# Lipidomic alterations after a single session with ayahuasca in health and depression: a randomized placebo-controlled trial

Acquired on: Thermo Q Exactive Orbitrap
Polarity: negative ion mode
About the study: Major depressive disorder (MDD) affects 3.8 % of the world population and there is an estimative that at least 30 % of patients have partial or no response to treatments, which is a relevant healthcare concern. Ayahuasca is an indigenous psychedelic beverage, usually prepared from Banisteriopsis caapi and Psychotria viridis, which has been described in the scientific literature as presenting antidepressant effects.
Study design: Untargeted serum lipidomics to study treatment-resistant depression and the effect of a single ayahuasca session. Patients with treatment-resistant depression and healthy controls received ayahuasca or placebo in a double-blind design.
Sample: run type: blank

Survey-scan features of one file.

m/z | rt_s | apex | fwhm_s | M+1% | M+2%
361.1869 | 587 | 1.6e5 | 6 | - | -
162.0197 | 587 | 1.4e5 | 8 | - | -
359.2078 | 587 | 1.3e5 | 6 | - | -
112.0015 | 587 | 8.9e4 | 5 | - | -
361.0120 | 588 | 1.6e5 | 24 | - | -
287.9116 | 588 | 1.4e5 | 9 | - | -
257.2123 | 588 | 9.2e4 | 6 | - | -
217.0136 | 589 | 3.9e5 | 4 | - | -
369.3011 | 589 | 1.5e5 | 13 | - | -
693.2474 | 589 | 1.1e5 | 11 | - | -
403.2339 | 589 | 1.1e5 | 5 | - | -
217.1081 | 589 | 1.5e5 | 30 | - | -
130.9921 | 589 | 9.6e4 | 4 | - | -
461.2397 | 590 | 1.6e5 | 9 | - | -
217.0905 | 590 | 1.5e5 | 10 | - | -
345.2280 | 590 | 1.4e5 | 8 | - | -
407.2819 | 590 | 1.4e5 | 5 | - | -
196.9942 | 590 | 1.3e5 | 8 | - | -
325.2384 | 590 | 9.9e4 | 6 | - | -
217.0138 | 591 | 4.3e5 | 4 | - | -
301.0776 | 591 | 1.5e5 | 18 | - | -
371.2079 | 591 | 1.3e5 | 9 | - | -
457.9986 | 591 | 1.3e5 | 6 | - | -
314.9158 | 591 | 1.1e5 | 4 | - | -
282.2521 | 591 | 1.0e5 | 6 | - | -
353.3425 | 591 | 3.1e5 | 51 | - | -
563.2844 | 591 | 1.8e5 | 15 | - | -
213.0155 | 591 | 1.8e5 | 18 | - | -
336.9098 | 591 | 1.7e5 | 9 | - | -
285.2709 | 591 | 1.6e5 | 21 | - | -
134.8651 | 591 | 1.4e5 | 7 | - | -
156.9810 | 592 | 1.8e5 | 22 | - | -
408.8701 | 592 | 1.4e5 | 5 | - | -
558.3013 | 592 | 1.3e5 | 17 | - | -
490.2501 | 592 | 1.2e5 | 6 | - | -
202.9970 | 593 | 2.6e5 | 63 | - | -
303.1449 | 593 | 1.6e5 | 23 | - | -
131.0713 | 593 | 1.5e5 | 14 | - | -
155.1078 | 593 | 1.4e5 | 24 | - | -
392.9053 | 593 | 1.1e5 | 9 | - | -
